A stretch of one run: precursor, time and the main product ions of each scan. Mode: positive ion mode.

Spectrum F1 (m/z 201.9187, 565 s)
114.958 (1.00)
115.967 (0.35)
127.969 (0.30)
130.944 (0.31)
152.902 (0.45)
168.924 (0.31)
184.087 (0.31)
185.088 (0.36)
186.866 (0.41)
187.113 (0.44)

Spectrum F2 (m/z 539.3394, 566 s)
150.981 (0.67)
211.077 (0.92)
321.948 (0.69)
382.288 (0.87)
419.852 (0.77)
424.489 (0.71)
433.476 (0.71)
454.446 (0.69)
480.491 (0.81)
537.392 (1.00)

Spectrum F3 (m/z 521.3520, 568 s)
140.913 (0.48)
183.842 (0.59)
208.931 (0.49)
214.918 (1.00)
263.867 (0.56)
390.291 (0.58)
401.310 (0.63)
412.249 (0.69)
424.477 (0.52)
445.769 (0.53)

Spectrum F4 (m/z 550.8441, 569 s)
115.966 (1.00)
166.943 (0.75)
173.995 (0.59)
288.786 (0.59)
335.280 (0.61)
339.302 (0.55)
394.889 (0.55)
396.889 (0.53)
416.300 (0.67)
477.237 (0.68)

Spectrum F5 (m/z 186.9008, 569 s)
97.991 (0.61)
101.971 (0.45)
116.971 (1.00)
118.946 (0.66)
122.958 (0.45)
139.958 (0.47)
154.937 (0.50)
155.081 (0.46)
169.066 (0.51)
178.918 (0.46)

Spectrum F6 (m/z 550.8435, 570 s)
115.961 (1.00)
154.103 (0.49)
186.926 (0.61)
248.919 (0.48)
288.790 (0.86)
289.050 (0.57)
405.239 (0.45)
406.470 (0.49)
421.873 (0.46)
537.840 (0.58)

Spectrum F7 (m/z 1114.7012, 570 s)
129.174 (0.16)
184.853 (0.17)
192.017 (0.16)
194.035 (1.00)
195.041 (0.16)
196.032 (0.68)
197.037 (0.14)
565.370 (0.19)
585.541 (0.14)
862.026 (0.21)

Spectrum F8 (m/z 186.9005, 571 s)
97.972 (1.00)
98.963 (0.87)
100.931 (0.49)
113.984 (0.55)
126.967 (0.47)
144.949 (0.52)
145.002 (0.44)
168.916 (0.51)
170.098 (0.51)
170.927 (0.48)

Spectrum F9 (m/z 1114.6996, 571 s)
158.974 (0.14)
160.965 (0.14)
176.032 (0.16)
192.022 (0.32)
194.035 (1.00)
196.032 (0.73)
197.038 (0.17)
543.903 (0.14)
635.157 (0.14)
853.876 (0.17)

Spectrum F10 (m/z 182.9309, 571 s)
97.970 (0.39)
101.949 (1.00)
115.963 (0.23)
116.969 (0.40)
118.943 (0.32)
124.961 (0.43)
125.966 (0.31)
126.967 (0.31)
168.922 (0.32)

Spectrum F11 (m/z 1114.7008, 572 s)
125.968 (0.07)
167.010 (0.06)
178.019 (0.09)
182.226 (0.05)
190.010 (0.05)
194.034 (1.00)
195.035 (0.16)
196.033 (0.32)
204.006 (0.05)
940.042 (0.06)

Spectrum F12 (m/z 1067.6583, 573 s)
98.121 (0.29)
106.954 (0.43)
122.960 (0.37)
147.952 (0.38)
164.983 (1.00)
174.979 (0.37)
593.708 (0.41)
716.646 (0.40)
770.640 (0.35)
1001.972 (0.50)

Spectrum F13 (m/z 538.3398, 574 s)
149.044 (0.80)
321.925 (0.84)
322.822 (0.88)
330.813 (0.86)
342.822 (1.00)
378.840 (0.89)
433.476 (0.84)
436.240 (0.88)
469.667 (0.86)
474.576 (0.96)

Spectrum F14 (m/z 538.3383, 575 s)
112.073 (0.88)
140.000 (0.78)
365.894 (0.81)
395.483 (0.84)
404.490 (0.95)
417.193 (0.97)
441.313 (0.88)
441.405 (0.88)
447.266 (0.78)
508.911 (1.00)

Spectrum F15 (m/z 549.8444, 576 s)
113.968 (0.32)
115.959 (1.00)
133.969 (0.48)
176.956 (0.31)
345.777 (0.30)
384.751 (0.30)
395.475 (0.28)
416.884 (0.35)
433.953 (0.36)
487.729 (0.32)

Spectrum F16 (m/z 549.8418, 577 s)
95.012 (0.15)
115.959 (1.00)
116.031 (0.15)
166.939 (0.16)
257.977 (0.15)
299.910 (0.18)
306.819 (0.17)
355.819 (0.20)
411.950 (0.15)
430.881 (0.16)

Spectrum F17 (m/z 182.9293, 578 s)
97.968 (1.00)
100.935 (0.39)
112.958 (0.28)
113.965 (0.91)
116.931 (0.23)
116.977 (0.28)
120.942 (0.21)
131.969 (0.24)
140.953 (0.29)
149.932 (0.21)

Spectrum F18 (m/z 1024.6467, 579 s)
160.955 (0.36)
320.908 (0.29)
338.125 (0.40)
827.092 (0.31)
923.027 (0.30)
983.914 (0.56)
1001.940 (1.00)
1002.053 (0.33)
1003.939 (0.50)
1011.928 (0.29)

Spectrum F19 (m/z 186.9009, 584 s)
100.930 (1.00)
100.958 (0.39)
122.968 (0.48)
128.952 (0.30)
138.966 (0.27)
140.960 (0.30)
144.901 (0.34)
151.013 (0.38)
155.972 (0.30)
170.085 (0.27)

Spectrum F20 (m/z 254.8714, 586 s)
96.934 (0.41)
132.003 (0.50)
167.069 (0.54)
167.916 (1.00)
168.926 (0.45)
183.913 (0.54)
195.103 (0.50)
198.930 (0.50)
203.949 (0.44)
239.147 (0.39)

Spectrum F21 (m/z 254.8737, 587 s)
95.085 (0.46)
110.960 (0.56)
116.963 (0.44)
117.962 (0.58)
167.918 (1.00)
184.915 (0.53)
184.963 (0.47)
205.114 (0.44)
234.953 (0.52)
252.961 (0.46)

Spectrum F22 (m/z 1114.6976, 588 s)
150.928 (0.13)
194.034 (1.00)
195.043 (0.16)
196.032 (0.42)
197.034 (0.11)
221.988 (0.10)
258.112 (0.11)
287.074 (0.15)
303.138 (0.10)
892.554 (0.10)

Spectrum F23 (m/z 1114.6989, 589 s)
108.861 (0.14)
152.924 (0.12)
168.195 (0.13)
194.035 (1.00)
195.031 (0.12)
196.032 (0.41)
196.063 (0.14)
204.028 (0.11)
922.029 (0.11)
1010.444 (0.11)

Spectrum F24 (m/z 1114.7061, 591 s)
151.001 (0.27)
158.172 (0.27)
193.959 (0.25)
194.035 (1.00)
195.111 (0.25)
196.035 (0.47)
198.106 (0.28)
203.027 (0.34)
406.864 (0.31)
900.206 (0.35)

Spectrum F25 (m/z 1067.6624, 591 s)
164.984 (1.00)
165.975 (0.58)
166.974 (0.47)
749.788 (0.48)
820.643 (0.50)
821.145 (0.63)
877.268 (0.48)
879.563 (0.43)
1006.981 (0.46)
1022.921 (0.46)

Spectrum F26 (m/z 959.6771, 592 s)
135.002 (0.72)
294.251 (0.91)
345.392 (0.83)
621.484 (0.89)
669.750 (0.78)
697.137 (0.81)
705.809 (0.81)
706.306 (1.00)
744.718 (0.76)
789.071 (0.76)

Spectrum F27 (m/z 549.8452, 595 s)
113.961 (0.36)
115.959 (1.00)
116.022 (0.54)
117.958 (0.49)
119.957 (0.36)
247.931 (0.42)
351.779 (0.38)
361.363 (0.41)
364.924 (0.36)
408.881 (0.43)

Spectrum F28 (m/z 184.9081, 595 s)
97.010 (0.25)
97.969 (0.30)
98.943 (0.25)
100.929 (1.00)
118.944 (0.53)
120.955 (0.33)
130.067 (0.33)
148.980 (0.43)
171.907 (0.29)
174.992 (0.56)

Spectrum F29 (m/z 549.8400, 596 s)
115.959 (1.00)
133.970 (0.36)
247.922 (0.34)
256.968 (0.31)
327.941 (0.47)
349.662 (0.33)
388.183 (0.56)
396.972 (0.35)
442.498 (0.40)
517.745 (0.34)

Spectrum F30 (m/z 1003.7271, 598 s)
132.979 (0.53)
409.933 (0.38)
411.821 (0.31)
486.956 (0.37)
747.523 (0.35)
768.586 (0.36)
776.680 (0.38)
802.021 (0.33)
832.895 (0.31)
943.992 (1.00)

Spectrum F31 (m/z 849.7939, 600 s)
106.948 (0.43)
391.984 (0.35)
440.002 (0.44)
473.700 (0.45)
484.802 (0.34)
563.979 (0.35)
611.969 (0.35)
620.124 (0.39)
627.750 (0.32)
807.981 (1.00)

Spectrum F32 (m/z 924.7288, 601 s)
321.925 (0.03)
433.942 (0.03)
453.942 (0.05)
565.964 (0.05)
566.963 (0.03)
677.970 (0.12)
789.992 (0.13)
790.998 (0.04)
922.010 (1.00)
923.012 (0.29)

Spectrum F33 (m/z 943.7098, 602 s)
442.349 (0.22)
442.856 (0.29)
689.207 (0.23)
702.456 (0.26)
732.447 (0.31)
733.794 (0.29)
759.508 (0.20)
812.642 (0.19)
921.720 (0.22)
943.697 (1.00)

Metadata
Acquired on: maXis
Method: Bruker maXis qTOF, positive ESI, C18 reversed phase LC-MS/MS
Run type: standard
Data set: NIH Natural Products Library
Repository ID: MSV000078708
